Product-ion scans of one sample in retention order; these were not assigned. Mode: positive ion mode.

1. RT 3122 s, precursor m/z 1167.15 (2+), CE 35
1996.36 : 100 | 1903.62 : 98 | 1999.25 : 76 | 1908.87 : 71 | 1942.24 : 67 | 1982.64 : 53 | 1965.24 : 42 | 1975.04 : 37 | 1984.45 : 34 | 1954.54 : 32 | 1961.21 : 30 | 1918.86 : 29 | 1972.77 : 22 | 1881.43 : 20 | 1952.13 : 19 | 1205.95 : 17 | 1928.48 : 17 | 1934.14 : 16

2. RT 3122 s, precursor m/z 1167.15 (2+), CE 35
1980.52 : 100 | 1963.18 : 44 | 1995.48 : 43 | 1977.50 : 43 | 1994.44 : 36 | 1984.56 : 33 | 1997.51 : 24 | 1982.57 : 24 | 1988.20 : 23 | 1344.54 : 16 | 1970.66 : 16 | 1996.49 : 15 | 1923.75 : 14 | 1968.03 : 14 | 1991.36 : 14 | 1942.88 : 13 | 896.97 : 13 | 1946.94 : 12

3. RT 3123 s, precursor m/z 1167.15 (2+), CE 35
1943.88 : 100 | 1989.81 : 46 | 1976.82 : 42 | 1970.30 : 39 | 1957.10 : 31 | 1932.93 : 29 | 1998.73 : 25 | 1953.11 : 22 | 1988.76 : 22 | 1995.13 : 21 | 1938.41 : 18 | 1959.27 : 16 | 1917.44 : 15 | 1874.63 : 12 | 1982.66 : 12 | 1822.46 : 11 | 1965.54 : 10 | 1967.58 : 8

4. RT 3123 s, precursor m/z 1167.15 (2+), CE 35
1986.58 : 100 | 1957.64 : 66 | 1955.02 : 60 | 1979.31 : 30 | 1983.18 : 24 | 1913.73 : 22 | 1999.16 : 18 | 1905.28 : 17 | 1930.75 : 13 | 1993.57 : 11 | 1978.15 : 10 | 1987.24 : 8 | 1845.86 : 8 | 1921.06 : 7 | 1855.63 : 5 | 1974.36 : 5 | 1999.79 : 5 | 1917.39 : 5

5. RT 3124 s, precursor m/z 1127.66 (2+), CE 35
1988.91 : 100 | 1069.28 : 33 | 1012.58 : 28 | 1952.38 : 27 | 1460.91 : 25 | 1151.73 : 21 | 1103.53 : 18 | 1954.79 : 18 | 1981.00 : 17 | 1938.77 : 17 | 1951.16 : 16 | 1887.55 : 15 | 1814.11 : 13 | 1264.79 : 11 | 794.36 : 10 | 1995.99 : 10 | 1945.17 : 9 | 1094.64 : 9

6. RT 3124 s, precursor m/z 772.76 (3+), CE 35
1994.93 : 100 | 1988.34 : 61 | 1975.56 : 47 | 1946.59 : 28 | 1990.12 : 27 | 1949.89 : 27 | 1939.79 : 24 | 1971.15 : 22 | 760.52 : 20 | 724.18 : 16 | 1972.98 : 16 | 1990.74 : 15 | 1971.99 : 14 | 1968.21 : 13 | 1963.39 : 12 | 756.94 : 11 | 1983.62 : 11 | 1999.46 : 11

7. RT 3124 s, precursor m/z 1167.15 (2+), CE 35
1932.83 : 100 | 1958.05 : 93 | 1981.77 : 78 | 1987.35 : 69 | 1950.67 : 65 | 1998.11 : 53 | 1999.64 : 48 | 1980.75 : 39 | 1864.74 : 36 | 1956.39 : 29 | 1991.82 : 28 | 1930.76 : 28 | 1919.91 : 25 | 1969.47 : 23 | 1926.35 : 22 | 1996.94 : 21 | 1965.36 : 20 | 1972.75 : 20

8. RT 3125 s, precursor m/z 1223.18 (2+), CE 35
1300.64 : 100 | 1145.74 : 77 | 1170.54 : 37 | 1951.24 : 36 | 1874.59 : 33 | 1974.37 : 26 | 1127.74 : 24 | 1997.20 : 23 | 1399.77 : 18 | 1161.68 : 17 | 1973.40 : 16 | 1993.01 : 15 | 1969.46 : 15 | 1999.67 : 15 | 1971.79 : 15 | 1046.65 : 14 | 1206.81 : 13 | 1282.66 : 9

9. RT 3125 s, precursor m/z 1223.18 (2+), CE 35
1967.34 : 100 | 1970.36 : 31 | 1943.58 : 25 | 1886.49 : 19 | 1961.14 : 18 | 1988.95 : 14 | 1880.20 : 13 | 1987.96 : 12 | 1998.76 : 11 | 1925.70 : 10 | 1944.67 : 8 | 1844.45 : 6 | 1966.02 : 6 | 1940.04 : 6 | 1907.25 : 6 | 1913.04 : 6 | 1837.96 : 6 | 1921.66 : 5

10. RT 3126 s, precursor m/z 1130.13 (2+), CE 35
1980.10 : 100 | 1992.13 : 27 | 1991.18 : 15 | 1981.04 : 11 | 1969.74 : 9 | 1992.95 : 8 | 1972.70 : 8 | 1973.43 : 6 | 1996.24 : 6 | 1930.71 : 5 | 1997.30 : 5 | 1994.55 : 5 | 1961.45 : 4 | 1985.85 : 4

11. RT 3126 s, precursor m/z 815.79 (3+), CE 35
1991.03 : 100 | 1914.97 : 64 | 1996.36 : 57 | 1907.94 : 54 | 1977.41 : 53 | 1992.11 : 50 | 1957.69 : 49 | 1969.03 : 41 | 1934.85 : 28 | 1947.22 : 26 | 1998.89 : 25 | 1978.30 : 22 | 1984.36 : 20 | 1979.94 : 18 | 1981.24 : 18 | 1993.20 : 18 | 1944.07 : 16 | 1973.35 : 15

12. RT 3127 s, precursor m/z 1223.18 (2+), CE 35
1973.68 : 100 | 1995.20 : 34 | 1962.87 : 23 | 1960.91 : 21 | 1965.38 : 16 | 1845.33 : 14 | 1967.40 : 13 | 1911.33 : 6 | 1996.26 : 6 | 1907.10 : 6 | 1919.90 : 5 | 1956.38 : 5 | 1989.41 : 5 | 1962.03 : 5 | 1959.44 : 5 | 1977.40 : 5 | 1923.92 : 5 | 1986.32 : 5

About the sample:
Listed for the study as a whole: food metagenome, blank sample
Acquired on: LTQ-FT (Thermo Fisher Scientific)
This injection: food: Cheese (Parmesan); organism: food metagenome
Study: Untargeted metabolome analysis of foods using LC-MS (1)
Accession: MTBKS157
